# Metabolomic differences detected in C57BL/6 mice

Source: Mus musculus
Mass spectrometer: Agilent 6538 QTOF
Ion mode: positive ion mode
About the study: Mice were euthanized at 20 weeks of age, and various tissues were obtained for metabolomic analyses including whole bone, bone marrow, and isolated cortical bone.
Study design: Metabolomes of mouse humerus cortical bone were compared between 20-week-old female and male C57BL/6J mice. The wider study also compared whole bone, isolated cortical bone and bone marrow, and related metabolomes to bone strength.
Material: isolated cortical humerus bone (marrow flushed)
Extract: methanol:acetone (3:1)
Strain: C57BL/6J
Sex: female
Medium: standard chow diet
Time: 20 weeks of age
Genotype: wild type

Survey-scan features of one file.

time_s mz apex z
1241 217.954 1.1e3 -
1241 183.971 1.1e3 -
1242 217.103 4.4e3 -
1242 168.951 2.5e3 -
1242 369.345 1.1e3 -
1244 191.933 1.4e3 -
1244 143.991 1.3e3 -
1246 244.915 2.7e3 -
1246 160.176 1.0e3 -
1246 354.263 1.0e3 -
1248 145.925 1.7e3 -
1248 149.905 1.4e3 -
1249 158.972 3.1e3 -
1249 111.943 2.8e3 -
1249 256.261 1.0e3 -
1250 198.909 1.2e3 -
1252 193.928 4.3e3 -
1252 246.857 2.3e3 -
1252 296.888 1.4e3 -
1253 133.008 1.7e3 -
1253 110.056 1.5e3 -
1253 250.174 1.4e3 -
1253 267.119 1.1e3 -
1253 276.909 1.1e3 -
1253 134.093 1.1e3 -
1255 146.077 1.9e3 -
1256 116.928 4.6e3 -
1256 161.977 2.1e3 -
1256 266.165 1.1e3 -
1257 120.964 6.2e3 -
1257 111.940 1.9e3 -
1257 121.968 1.3e3 -
1257 270.912 1.3e3 -
1259 193.923 4.1e3 -
1259 177.955 1.5e3 -
1259 191.938 1.3e3 -
1259 128.069 1.1e3 -
1260 1243.957 3.0e3 -
1260 116.106 1.1e3 -
1260 137.102 1.0e3 -
